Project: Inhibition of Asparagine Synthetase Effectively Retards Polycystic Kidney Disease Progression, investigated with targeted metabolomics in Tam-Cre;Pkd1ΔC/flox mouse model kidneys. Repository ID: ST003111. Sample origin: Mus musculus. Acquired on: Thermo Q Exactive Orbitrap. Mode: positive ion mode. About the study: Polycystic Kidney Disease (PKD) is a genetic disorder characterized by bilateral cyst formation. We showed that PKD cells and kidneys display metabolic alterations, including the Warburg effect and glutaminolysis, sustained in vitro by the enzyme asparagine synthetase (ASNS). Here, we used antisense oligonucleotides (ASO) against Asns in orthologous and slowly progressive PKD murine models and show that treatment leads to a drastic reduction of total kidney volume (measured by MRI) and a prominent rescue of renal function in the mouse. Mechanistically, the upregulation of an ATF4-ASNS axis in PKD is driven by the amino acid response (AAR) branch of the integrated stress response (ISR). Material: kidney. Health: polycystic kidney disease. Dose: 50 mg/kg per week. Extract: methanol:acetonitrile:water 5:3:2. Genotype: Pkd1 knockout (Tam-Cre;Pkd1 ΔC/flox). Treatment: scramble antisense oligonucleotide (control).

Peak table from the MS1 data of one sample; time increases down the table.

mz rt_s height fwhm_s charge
346.154 233 1.6e5 5 -
118.029 233 1.5e5 4 -
130.966 233 1.3e5 2 -
271.227 233 1.1e5 2 -
131.930 234 6.6e5 3 -
295.871 234 3.0e5 3 -
182.980 234 3.0e5 3 -
133.927 234 3.0e5 2 -
199.029 234 3.0e5 4 -
124.978 234 1.6e5 5 -
261.465 234 1.5e5 2 -
270.106 234 1.3e5 6 -
161.995 234 1.3e5 2 -
176.953 234 1.1e5 1 -
318.887 234 1.4e6 4 -
199.975 234 1.2e6 3 -
213.983 234 5.8e5 3 -
320.883 234 4.7e5 4 -
170.961 234 3.5e5 2 -
143.959 234 2.7e5 1 -
215.980 234 2.6e5 2 -
206.020 234 1.8e5 4 -
316.891 234 1.8e5 4 -
191.962 234 1.7e5 2 -
330.675 234 1.7e5 2 -
272.914 234 1.4e5 2 -
137.987 234 6.7e5 12 -
131.035 234 6.0e5 6 -
201.976 234 4.5e5 3 -
169.977 234 4.5e5 8 -
277.860 234 3.2e5 5 -
149.940 234 2.9e5 2 -
101.012 234 2.7e5 5 -
115.527 234 1.9e5 7 -
121.966 234 1.8e5 10 -
279.857 234 1.8e5 1 -
160.984 234 1.7e5 4 -
182.992 234 1.7e5 3 -
130.008 234 1.3e5 4 -
119.957 234 1.3e5 2 -
241.884 234 9.6e5 3 -
90.005 234 9.3e5 5 -
196.017 234 8.2e5 9 -
113.029 234 3.7e5 3 -
157.006 234 1.9e5 8 -
120.526 234 1.8e5 3 -
83.536 234 1.7e5 5 -
92.006 234 1.1e5 2 -
141.995 235 5.9e5 4 -
280.915 235 4.2e5 3 -
131.033 235 4.1e5 2 -
155.987 235 4.0e5 2 -
285.400 235 2.3e5 2 -
174.957 235 1.6e5 1 -
183.021 235 7.4e5 8 -
259.894 235 5.1e5 5 -
299.913 235 3.6e5 5 -
127.979 235 3.5e5 8 -
122.964 235 3.4e5 6 -
77.001 235 2.9e5 5 -
72.937 235 2.6e5 5 -
203.971 235 2.2e5 2 -
113.528 235 1.7e5 9 -
172.006 235 9.2e5 9 -
117.028 235 6.5e5 9 -
97.969 235 4.6e5 8 -
160.973 235 2.4e5 8 -
140.981 235 2.2e5 6 -
177.980 235 1.9e5 8 -
69.495 235 1.9e5 4 -
88.076 235 1.4e5 2 -
907.980 235 9.6e4 2 -
119.523 235 5.4e5 10 -
799.138 235 4.4e5 3 -
798.864 235 3.3e5 3 -
301.887 235 2.7e5 5 -
67.996 235 2.4e5 4 -
78.500 235 2.4e5 5 -
128.951 235 2.3e5 6 -
156.994 235 1.3e5 7 -
105.520 236 1.4e6 9 -
117.530 236 5.2e5 8 -
878.651 236 3.8e5 3 -
197.001 236 2.2e5 6 -
113.518 236 1.8e5 5 -
109.516 236 1.4e5 8 -
364.797 236 1.4e5 4 -
119.029 236 7.0e5 8 -
89.003 236 2.3e5 2 -
327.918 236 2.2e5 6 -
92.014 236 1.9e5 5 -
505.749 236 1.7e5 4 -
118.017 236 1.5e5 5 -
234.956 236 1.5e5 4 -
114.964 236 1.1e6 8 -
158.003 236 1.0e6 16 -
149.988 236 9.7e5 1 -
125.536 236 4.0e5 10 -
163.984 236 3.5e5 7 -
878.850 236 2.5e5 4 -
